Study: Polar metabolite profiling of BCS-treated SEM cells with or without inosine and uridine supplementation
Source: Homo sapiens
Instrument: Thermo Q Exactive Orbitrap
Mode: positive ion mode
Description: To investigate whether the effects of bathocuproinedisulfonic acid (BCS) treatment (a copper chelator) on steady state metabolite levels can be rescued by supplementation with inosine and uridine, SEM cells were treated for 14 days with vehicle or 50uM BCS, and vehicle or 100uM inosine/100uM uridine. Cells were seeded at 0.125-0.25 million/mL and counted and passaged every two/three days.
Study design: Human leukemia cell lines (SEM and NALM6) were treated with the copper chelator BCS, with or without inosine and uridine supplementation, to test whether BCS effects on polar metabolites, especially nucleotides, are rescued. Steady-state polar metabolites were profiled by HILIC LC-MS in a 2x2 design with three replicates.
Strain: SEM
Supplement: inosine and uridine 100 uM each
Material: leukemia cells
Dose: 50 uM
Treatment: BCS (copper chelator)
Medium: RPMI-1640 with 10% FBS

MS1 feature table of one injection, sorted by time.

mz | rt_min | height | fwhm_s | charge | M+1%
294.115 | 11.13 | 4.3e4 | 34 | - | -
144.138 | 11.13 | 4.2e4 | 14 | - | -
270.058 | 11.15 | 2.1e5 | 12 | - | -
158.081 | 11.15 | 5.6e4 | 176 | - | -
284.038 | 11.15 | 4.9e4 | 9 | - | -
319.077 | 11.17 | 1.7e5 | 32 | - | -
227.212 | 11.17 | 4.7e4 | 32 | - | -
134.967 | 11.17 | 4.6e4 | 6 | - | -
263.050 | 11.19 | 6.2e4 | 35 | - | -
271.053 | 11.19 | 4.3e4 | 9 | - | -
200.128 | 11.19 | 4.2e4 | 9 | - | -
158.045 | 11.19 | 4.1e4 | 9 | - | -
204.087 | 11.19 | 3.9e4 | 7 | - | -
203.150 | 11.21 | 4.3e5 | 26 | - | -
409.077 | 11.21 | 2.1e5 | 24 | - | -
411.113 | 11.21 | 1.2e5 | 27 | - | -
432.042 | 11.21 | 8.5e4 | 17 | - | -
409.098 | 11.21 | 5.9e4 | 28 | - | -
165.018 | 11.21 | 4.7e4 | 27 | - | -
93.021 | 11.21 | 4.6e4 | 37 | - | -
433.039 | 11.23 | 3.4e5 | 19 | 1 | 16
391.087 | 11.23 | 5.5e4 | 26 | - | -
393.102 | 11.23 | 5.3e4 | 12 | - | -
88.022 | 11.23 | 4.5e4 | 38 | - | -
384.295 | 11.23 | 4.3e4 | 18 | - | -
228.123 | 11.23 | 3.9e4 | 11 | - | -
214.071 | 11.23 | 3.9e4 | 9 | - | -
410.073 | 11.25 | 7.9e5 | 30 | 1 | 15
263.087 | 11.25 | 6.1e5 | 14 | 1 | 9
245.077 | 11.25 | 2.9e5 | 13 | - | -
249.071 | 11.25 | 2.7e5 | 13 | - | -
340.027 | 11.25 | 2.0e5 | 50 | - | -
427.087 | 11.27 | 4.3e5 | 21 | - | -
455.021 | 11.27 | 1.1e5 | 14 | - | -
152.071 | 11.27 | 5.4e4 | 34 | - | -
184.108 | 11.27 | 5.4e4 | 112 | - | -
112.087 | 11.27 | 4.8e4 | 18 | - | -
182.081 | 11.27 | 4.1e4 | 18 | - | -
240.143 | 11.27 | 3.9e4 | 7 | - | -
183.029 | 11.29 | 1.7e5 | 19 | - | -
333.021 | 11.29 | 8.2e4 | 15 | - | -
183.102 | 11.29 | 5.7e4 | 40 | - | -
262.887 | 11.29 | 5.4e4 | 11 | - | -
280.100 | 11.29 | 4.9e4 | 19 | - | -
203.062 | 11.29 | 4.8e4 | 191 | - | -
256.227 | 11.29 | 4.7e4 | 17 | - | -
271.226 | 11.29 | 4.4e4 | 6 | - | -
312.092 | 11.31 | 3.9e5 | 19 | 1 | 12
277.055 | 11.31 | 2.2e5 | 17 | - | -
532.131 | 11.31 | 4.9e4 | 23 | - | -
219.050 | 11.31 | 4.9e4 | 12 | - | -
274.055 | 11.33 | 1.1e5 | 18 | - | -
118.065 | 11.33 | 5.2e4 | 21 | - | -
187.024 | 11.33 | 5.1e4 | 8 | - | -
139.075 | 11.35 | 5.3e4 | 29 | - | -
358.367 | 11.35 | 5.1e4 | 12 | - | -
212.105 | 11.35 | 5.1e4 | 12 | - | -
790.620 | 11.35 | 4.6e4 | 9 | - | -
342.102 | 11.35 | 4.1e4 | 13 | - | -
486.109 | 11.37 | 9.6e4 | 18 | - | -
568.094 | 11.37 | 7.2e4 | 38 | - | -
366.084 | 11.37 | 6.7e4 | 20 | - | -
247.088 | 11.37 | 5.2e4 | 40 | - | -
566.924 | 11.37 | 4.9e4 | 19 | - | -
129.066 | 11.37 | 4.6e4 | 50 | - | -
238.090 | 11.37 | 3.8e4 | 20 | - | -
315.174 | 11.39 | 6.9e4 | 129 | - | -
466.013 | 11.39 | 6.2e4 | 21 | - | -
287.039 | 11.39 | 5.8e4 | 17 | - | -
705.795 | 11.39 | 5.5e4 | 9 | - | -
542.117 | 11.39 | 5.2e4 | 24 | - | -
438.095 | 11.39 | 4.8e4 | 18 | - | -
130.086 | 11.39 | 4.4e4 | 15 | - | -
317.049 | 11.41 | 6.0e5 | 27 | - | -
356.082 | 11.41 | 2.0e5 | 66 | - | -
990.916 | 11.41 | 9.0e4 | 13 | - | -
525.971 | 11.41 | 5.4e4 | 13 | - | -
585.121 | 11.41 | 5.2e4 | 43 | - | -
337.329 | 11.41 | 4.7e4 | 30 | - | -
299.039 | 11.41 | 4.6e4 | 17 | - | -
175.123 | 11.41 | 4.5e4 | 14 | - | -
237.169 | 11.41 | 4.4e4 | 9 | - | -
409.098 | 11.41 | 4.3e4 | 7 | - | -
100.039 | 11.41 | 4.3e4 | 8 | - | -
199.169 | 11.41 | 4.2e4 | 20 | - | -
191.143 | 11.41 | 4.0e4 | 7 | - | -
389.032 | 11.43 | 6.6e5 | 20 | 1 | 14
444.031 | 11.43 | 4.6e5 | 23 | 1 | 13
215.016 | 11.43 | 4.1e5 | 19 | - | -
405.006 | 11.43 | 1.7e5 | 18 | - | -
486.980 | 11.43 | 1.3e5 | 18 | - | -
97.029 | 11.43 | 1.2e5 | 19 | - | -
297.056 | 11.43 | 1.0e5 | 19 | - | -
569.953 | 11.43 | 8.9e4 | 20 | - | -
524.973 | 11.43 | 8.6e4 | 17 | - | -
256.030 | 11.43 | 7.8e4 | 19 | - | -
621.938 | 11.43 | 5.2e4 | 23 | - | -
716.982 | 11.43 | 5.1e4 | 18 | - | -
393.102 | 11.43 | 4.9e4 | 10 | - | -
398.092 | 11.43 | 4.5e4 | 6 | - | -
373.016 | 11.43 | 4.4e4 | 7 | - | -
254.084 | 11.43 | 4.0e4 | 11 | - | -
508.943 | 11.44 | 2.2e5 | 17 | - | -
528.941 | 11.44 | 1.7e5 | 24 | - | -
445.382 | 11.44 | 1.1e5 | 280 | - | -
524.956 | 11.44 | 8.2e4 | 18 | - | -
352.087 | 11.44 | 8.2e4 | 25 | - | -
522.933 | 11.44 | 7.2e4 | 21 | - | -
561.968 | 11.44 | 5.6e4 | 14 | - | -
163.148 | 11.44 | 5.0e4 | 37 | - | -
349.040 | 11.44 | 4.8e4 | 10 | - | -
490.140 | 11.44 | 4.6e4 | 9 | - | -
184.140 | 11.44 | 4.3e4 | 17 | - | -
156.138 | 11.44 | 4.3e4 | 20 | - | -
746.604 | 11.44 | 4.2e4 | 8 | - | -
282.115 | 11.44 | 4.2e4 | 12 | - | -
370.097 | 11.46 | 8.7e4 | 17 | - | -
564.998 | 11.46 | 6.0e4 | 14 | - | -
614.482 | 11.46 | 4.1e4 | 18 | - | -
604.922 | 11.46 | 4.0e4 | 7 | - | -
134.117 | 11.46 | 4.0e4 | 9 | - | -
485.979 | 11.48 | 3.8e5 | 18 | - | -
523.972 | 11.48 | 3.8e5 | 20 | - | -
507.946 | 11.48 | 2.9e5 | 20 | - | -
97.027 | 11.48 | 1.1e5 | 17 | - | -
170.081 | 11.48 | 4.6e4 | 32 | - | -
213.123 | 11.48 | 4.4e4 | 19 | - | -
200.128 | 11.48 | 4.3e4 | 37 | - | -
214.071 | 11.48 | 3.9e4 | 10 | - | -
357.042 | 11.50 | 2.3e5 | 32 | - | -
528.925 | 11.50 | 1.1e5 | 20 | - | -
318.052 | 11.50 | 8.9e4 | 26 | - | -
335.060 | 11.50 | 8.5e4 | 32 | - | -
289.980 | 11.50 | 7.1e4 | 17 | - | -
417.969 | 11.50 | 6.7e4 | 21 | - | -
139.018 | 11.50 | 5.7e4 | 18 | - | -
185.070 | 11.50 | 5.5e4 | 13 | - | -
141.066 | 11.50 | 5.4e4 | 53 | - | -
207.061 | 11.50 | 4.8e4 | 10 | - | -
337.076 | 11.50 | 4.2e4 | 19 | - | -
506.959 | 11.52 | 4.1e5 | 31 | - | -
184.066 | 11.52 | 6.1e4 | 11 | - | -
524.125 | 11.52 | 5.4e4 | 21 | - | -
246.061 | 11.52 | 5.4e4 | 42 | - | -
375.053 | 11.52 | 5.1e4 | 15 | - | -
244.154 | 11.52 | 3.9e4 | 11 | - | -
264.071 | 11.54 | 2.0e5 | 15 | - | -
269.029 | 11.54 | 1.1e5 | 33 | - | -
422.035 | 11.54 | 5.3e4 | 20 | - | -
184.007 | 11.54 | 4.7e4 | 28 | - | -
401.071 | 11.54 | 4.6e4 | 15 | - | -
353.324 | 11.54 | 4.3e4 | 43 | - | -
531.970 | 11.54 | 4.1e4 | 6 | - | -
363.066 | 11.56 | 1.7e5 | 14 | - | -
212.106 | 11.56 | 5.5e4 | 23 | - | -
181.090 | 11.56 | 4.6e4 | 26 | - | -
158.118 | 11.56 | 4.5e4 | 19 | - | -
618.072 | 11.58 | 2.6e5 | 49 | - | -
144.138 | 11.58 | 4.6e4 | 15 | - | -
271.226 | 11.58 | 4.0e4 | 46 | - | -
312.126 | 11.58 | 3.9e4 | 11 | - | -
606.084 | 11.62 | 1.2e5 | 14 | - | -
432.055 | 11.62 | 5.3e4 | 24 | - | -
450.066 | 11.62 | 4.9e4 | 17 | - | -
419.113 | 11.62 | 4.3e4 | 20 | - | -
341.003 | 11.64 | 7.3e4 | 43 | - | -
106.086 | 11.64 | 4.9e4 | 28 | - | -
100.039 | 11.64 | 4.1e4 | 12 | - | -
112.087 | 11.66 | 4.3e4 | 20 | - | -
237.169 | 11.66 | 4.3e4 | 26 | - | -
322.992 | 11.68 | 1.2e5 | 31 | - | -
175.090 | 11.68 | 4.8e4 | 25 | - | -
118.065 | 11.68 | 4.5e4 | 93 | - | -
362.985 | 11.68 | 4.5e4 | 13 | - | -
418.961 | 11.68 | 4.0e4 | 7 | - | -
256.263 | 11.68 | 4.0e4 | 26 | - | -
455.103 | 11.70 | 5.9e4 | 53 | - | -
577.413 | 11.70 | 3.9e4 | 17 | - | -
74.096 | 11.72 | 6.5e5 | 191 | - | -
617.822 | 11.72 | 2.3e5 | 15 | 2 | 49
618.448 | 11.72 | 1.1e5 | 28 | - | -
502.244 | 11.72 | 4.9e4 | 39 | - | -
516.119 | 11.72 | 4.9e4 | 75 | - | -
180.175 | 11.72 | 4.2e4 | 18 | - | -
100.076 | 11.72 | 4.0e4 | 21 | - | -
112.050 | 11.74 | 6.0e4 | 14 | - | -
247.045 | 11.74 | 5.3e4 | 14 | - | -
493.079 | 11.74 | 5.1e4 | 14 | - | -
294.115 | 11.74 | 4.1e4 | 56 | - | -
266.050 | 11.76 | 8.6e5 | 14 | 1 | 8
383.021 | 11.76 | 7.4e5 | 20 | 1 | 13
378.066 | 11.76 | 6.4e5 | 18 | 1 | 15
320.061 | 11.76 | 2.5e5 | 17 | - | -
398.995 | 11.76 | 1.6e5 | 19 | - | -
342.043 | 11.76 | 7.1e4 | 12 | - | -
440.103 | 11.76 | 6.6e4 | 27 | - | -
988.313 | 11.76 | 6.0e4 | 26 | - | -
159.157 | 11.76 | 4.8e4 | 8 | - | -
257.077 | 11.76 | 4.5e4 | 6 | - | -
227.128 | 11.76 | 4.0e4 | 8 | - | -
